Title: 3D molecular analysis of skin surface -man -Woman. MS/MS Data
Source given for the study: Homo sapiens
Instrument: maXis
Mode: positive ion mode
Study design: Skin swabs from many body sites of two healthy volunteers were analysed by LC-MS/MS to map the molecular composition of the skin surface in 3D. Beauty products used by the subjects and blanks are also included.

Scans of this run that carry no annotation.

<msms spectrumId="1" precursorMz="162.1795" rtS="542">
<mzs>85.0748 99.9629 104.0728 108.0729 114.9494 122.0930 131.0711 133.0834 135.0949 145.0670 146.0837 147.0871 148.1097</mzs>
<intensities>48 50 7 39 62 46 65 41 37 48 100 74 37</intensities>
</msms>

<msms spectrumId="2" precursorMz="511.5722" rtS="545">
<mzs>226.9483 238.9001 239.9593 250.2513 256.2581 260.1171 264.9305 265.9711 271.3164 308.8919 310.8183 311.0077 311.9137 315.2223 384.2312 406.8689 467.9301 471.8206 507.9407 508.3219 509.2914 509.3318</mzs>
<intensities>83 85 64 64 71 88 60 86 69 86 78 76 59 67 66 60 62 64 83 67 66 100</intensities>
</msms>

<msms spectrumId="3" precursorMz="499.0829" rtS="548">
<mzs>139.9578 158.9610 195.0390 226.9527 227.9565 227.9805 228.9550 294.9625 296.9410 322.1165 361.3214 362.9252 363.9169 389.1768 402.4817 430.9199 431.9432 436.3046 457.3672 496.2490 496.3008 497.2036</mzs>
<intensities>14 14 15 100 27 23 13 11 18 12 18 30 17 15 12 28 15 12 15 17 27 12</intensities>
</msms>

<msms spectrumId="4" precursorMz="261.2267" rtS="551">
<mzs>98.0760 187.0417 202.2291 210.9515 218.0386 236.0238 251.0355 253.9348 259.1112 259.1833</mzs>
<intensities>79 51 49 70 79 51 83 77 100 64</intensities>
</msms>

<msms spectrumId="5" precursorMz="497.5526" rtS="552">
<mzs>158.9657 160.0825 208.8357 215.7705 226.9506 227.7703 259.0688 267.1634 270.9887 276.3343 301.2150 315.0068 348.0786 356.2936 362.9216 363.9626 384.9960 429.0617 444.7534 463.2716 464.2614 495.3143</mzs>
<intensities>12 17 11 12 100 11 15 16 12 13 13 11 15 12 28 14 15 14 10 16 18 17</intensities>
</msms>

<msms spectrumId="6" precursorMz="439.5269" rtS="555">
<mzs>100.9539 128.9494 156.0667 156.8432 162.1073 167.0852 184.1190 269.1010 302.9534 304.9697 314.9915 326.9042 327.6925 340.3876 371.1635 412.1866 421.8204 434.9161 437.1816 437.2332 437.3387 437.4177</mzs>
<intensities>23 40 36 29 29 30 27 40 25 28 36 28 30 22 69 34 24 30 28 100 34 37</intensities>
</msms>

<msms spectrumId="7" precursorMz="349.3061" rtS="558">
<mzs>218.1765 282.9653 293.1639 340.8289 346.3058 347.0987 347.1234 347.1613 347.3211</mzs>
<intensities>58 47 29 42 23 52 100 66 53</intensities>
</msms>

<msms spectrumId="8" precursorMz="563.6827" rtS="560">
<mzs>113.1284 117.0895 159.1420 175.1303 193.1399 194.8665 202.0959 226.9482 233.1772 255.2646 256.2619 270.9784 294.9345 313.3110 314.3047 314.3427 362.9272 362.9585 372.3459 424.8937 430.9117 489.8123</mzs>
<intensities>26 28 34 52 28 26 30 100 37 91 41 28 29 71 27 35 67 35 30 31 31 27</intensities>
</msms>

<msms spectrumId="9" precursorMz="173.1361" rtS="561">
<mzs>85.8732 90.8955 126.1318 133.0719 136.8187 158.0895 160.9822 164.2147 171.0632</mzs>
<intensities>38 80 89 33 38 80 100 62 65</intensities>
</msms>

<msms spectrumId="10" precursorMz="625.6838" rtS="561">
<mzs>134.9967 190.9559 212.8775 216.9182 226.9433 239.9280 242.9704 246.0725 270.9733 271.1488 362.9232 379.9094 392.1732 418.8514 422.8722 485.3439 520.5829 561.9611 580.2870 595.5665 623.3702 623.4683</mzs>
<intensities>46 60 64 51 66 56 74 66 67 74 54 56 56 51 47 60 47 47 66 80 100 60</intensities>
</msms>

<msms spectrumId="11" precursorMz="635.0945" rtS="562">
<mzs>191.0000 201.1240 202.9908 226.9475 256.9525 362.9270 431.9221 474.3949 498.8983 566.8798 569.3124 586.0389 598.3815 613.1022 613.4471 631.3021 631.4551 632.3423 632.4448 633.1934 633.3958 633.4349</mzs>
<intensities>37 31 31 100 31 58 32 30 95 73 29 31 33 31 39 30 39 30 31 29 40 48</intensities>
</msms>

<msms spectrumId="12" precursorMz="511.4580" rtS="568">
<mzs>79.9689 142.9382 144.9280 207.9564 223.0767 226.9419 243.9484 252.2631 309.9770 319.7385 405.3164 417.2404 427.1465 427.2041 443.3228 469.2731 470.3470 479.2307 489.0815 508.3165 509.3365 509.4207</mzs>
<intensities>17 100 17 17 18 17 21 19 29 17 20 22 18 21 20 26 28 20 18 20 27 19</intensities>
</msms>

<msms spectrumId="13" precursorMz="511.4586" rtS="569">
<mzs>113.0458 142.9353 144.9327 146.1088 216.9261 242.9206 250.0020 270.3072 306.9498 309.9671 350.8154 378.8085 378.9015 379.9247 425.1758 428.1832 444.3160 469.3309 508.3162 509.3811 509.4248 509.7572</mzs>
<intensities>31 100 45 37 26 25 28 28 29 29 28 28 33 28 25 29 28 31 36 34 26 28</intensities>
</msms>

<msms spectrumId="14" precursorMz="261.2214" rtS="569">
<mzs>104.9331 123.8360 207.1078 223.0973 251.9659 259.0747 259.1168</mzs>
<intensities>49 30 48 31 50 42 100</intensities>
</msms>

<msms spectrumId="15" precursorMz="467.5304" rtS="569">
<mzs>153.8081 217.0931 226.9500 243.9482 265.9607 330.8921 356.2327 357.1308 397.2368 401.2922 402.9481 465.2641</mzs>
<intensities>54 83 90 60 94 54 12 100 77 56 73 79</intensities>
</msms>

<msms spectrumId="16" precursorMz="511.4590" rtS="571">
<mzs>142.9340 146.0535 180.8989 226.9490 240.8966 242.9144 243.1160 294.9448 306.8835 310.9087 311.0069 314.9989 373.0255 384.9637 476.4509 478.2159 508.2687 508.3301 509.1823 509.2451 509.3298 509.5461</mzs>
<intensities>100 23 23 20 21 19 16 22 16 18 27 25 16 25 17 25 28 30 18 17 23 17</intensities>
</msms>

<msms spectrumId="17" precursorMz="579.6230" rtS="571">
<mzs>107.0822 121.0047 142.9413 164.9182 165.9108 166.9157 210.9245 226.1271 252.2692 255.2741 270.9762 284.9165 310.0041 341.1226 362.9110 384.9442 442.8617 526.4235 530.3525 535.3129 551.0146 576.5778</mzs>
<intensities>41 29 42 83 35 30 100 41 42 30 38 35 34 27 27 31 28 31 30 45 48 28</intensities>
</msms>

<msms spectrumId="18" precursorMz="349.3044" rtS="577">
<mzs>128.8252 213.0078 214.9842 273.2065 284.0670 290.1594 301.0067 324.2760 347.1210 347.1499 347.1981 347.2722</mzs>
<intensities>70 84 60 96 66 70 70 82 100 60 86 46</intensities>
</msms>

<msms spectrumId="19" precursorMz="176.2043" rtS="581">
<mzs>107.0676 110.9860 117.0494 135.0877 146.0918 161.1148 162.1074 174.0766</mzs>
<intensities>67 13 83 57 59 100 52 87</intensities>
</msms>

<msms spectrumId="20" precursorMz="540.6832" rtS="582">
<mzs>115.1306 134.9975 152.8470 165.0083 226.9490 227.9527 236.2433 251.2523 254.2417 265.9669 269.9934 270.9746 271.9756 295.1222 337.9142 406.9494 411.2056 501.8716 504.4709 507.8177 522.4731 531.1678</mzs>
<intensities>25 56 29 28 33 28 29 32 26 65 26 100 34 36 33 47 31 31 43 27 48 38</intensities>
</msms>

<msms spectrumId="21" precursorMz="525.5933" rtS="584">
<mzs>159.0565 226.9416 227.0825 264.0979 320.8577 362.9297 393.3556 406.7994 408.9252 413.7153 424.8994 455.1814 455.2281 460.3155 489.2965 508.5042 522.3452 522.5771 523.2324 523.2710 523.5920 523.6238</mzs>
<intensities>90 73 92 73 98 75 94 98 85 98 63 75 83 83 100 75 73 60 73 77 67 65</intensities>
</msms>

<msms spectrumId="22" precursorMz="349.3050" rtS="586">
<mzs>193.9620 216.9145 219.1680 267.1499 281.9654 283.1092 298.1316 307.2640 333.2055 347.1408 347.1762</mzs>
<intensities>59 54 54 43 90 56 60 46 46 100 68</intensities>
</msms>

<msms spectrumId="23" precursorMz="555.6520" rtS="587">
<mzs>155.1808 184.8924 216.9702 226.9495 268.9612 283.2633 285.9891 286.9422 341.9466 352.9021 358.8667 420.0332 430.4138 466.2563 469.1998 525.3197 525.4155 532.1644 552.3329 552.6463 553.4324 553.4825</mzs>
<intensities>75 77 72 70 79 70 72 80 69 64 70 70 90 64 72 100 64 67 66 82 69 64</intensities>
</msms>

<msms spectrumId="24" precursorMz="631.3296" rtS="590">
<mzs>126.8813 136.0028 158.8958 158.9535 158.9736 226.9503 231.0939 277.9930 294.9398 362.9269 363.9348 380.1493 396.3684 396.8241 430.9117 449.3375 498.9128 507.5488 542.2643 580.1950 626.7546 628.8976</mzs>
<intensities>22 22 22 24 26 100 22 22 35 37 29 23 25 31 46 24 25 23 22 30 24 22</intensities>
</msms>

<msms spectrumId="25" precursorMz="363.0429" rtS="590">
<mzs>96.0546 104.0482 134.8889 149.0019 158.0167 158.9605 184.8867 202.1153 212.9410 214.0866 226.8636 226.9485 227.9498 229.0657 237.0208 294.9343 295.0915 342.9918 360.1866 361.1095 361.1422 361.1818</mzs>
<intensities>7 12 9 9 9 29 9 5 6 4 5 100 4 9 8 10 8 9 6 10 9 10</intensities>
</msms>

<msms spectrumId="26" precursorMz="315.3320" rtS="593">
<mzs>84.8969 174.0367 178.9854 229.2078 233.0314 233.0526 245.0967 270.3043 271.9589 309.7944 313.2179 313.3206 313.3488</mzs>
<intensities>86 16 100 18 82 60 56 86 68 54 90 54 74</intensities>
</msms>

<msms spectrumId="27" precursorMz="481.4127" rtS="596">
<mzs>276.9297 304.9733 311.9204 330.1871 343.0037 345.8915 373.4105 399.3341 410.0052 413.0123 444.2621 444.7362 464.4411 472.0665 473.4423 474.3909 475.1887 476.0826 476.2650 476.8210 479.2415 479.2895</mzs>
<intensities>46 67 29 56 98 65 92 52 85 52 27 90 71 25 33 44 31 38 31 46 81 100</intensities>
</msms>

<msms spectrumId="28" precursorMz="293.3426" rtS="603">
<mzs>98.0937 109.0868 118.9539 142.1198 158.9563 159.9614 160.1301 161.1388 164.9473 169.0719 181.9604 222.9608 226.9480 242.2328 264.2050 273.2005 274.2177 291.2151</mzs>
<intensities>13 14 9 13 8 10 100 10 11 9 9 12 8 9 8 11 7 5</intensities>
</msms>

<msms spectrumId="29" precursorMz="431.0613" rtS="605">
<mzs>90.9773 141.0050 158.9570 176.9707 199.0949 223.0978 226.9529 227.1011 228.9479 250.8748 311.2971 322.0916 330.9616 362.9422 397.2298 424.0521 428.2747 429.1647 429.2513 429.3203</mzs>
<intensities>11 5 10 11 10 11 100 5 12 7 15 9 11 17 11 9 7 10 8 16</intensities>
</msms>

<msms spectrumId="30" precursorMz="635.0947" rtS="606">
<mzs>86.8719 134.9980 158.9642 174.9358 226.9501 265.9581 285.9896 362.9258 363.9389 386.3675 430.9215 493.9879 498.8966 499.9362 553.8875 569.3539 588.9092 612.7828 613.1080 614.0346 620.3818 632.1334</mzs>
<intensities>24 30 24 28 100 25 25 26 30 29 67 31 60 26 32 29 25 34 31 37 25 32</intensities>
</msms>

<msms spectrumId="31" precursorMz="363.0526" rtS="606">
<mzs>90.9697 158.9644 225.9242 226.9491 229.8562 247.0696 274.1720 276.8803 301.8680 306.1039 360.3275 361.1022 361.1400</mzs>
<intensities>18 48 30 100 16 20 27 13 15 19 13 25 29</intensities>
</msms>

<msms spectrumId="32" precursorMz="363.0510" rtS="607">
<mzs>123.9381 133.0560 158.9608 178.9775 226.9500 253.0699 292.2315 345.1186 361.1209 361.1569</mzs>
<intensities>28 36 92 23 100 31 32 27 29 35</intensities>
</msms>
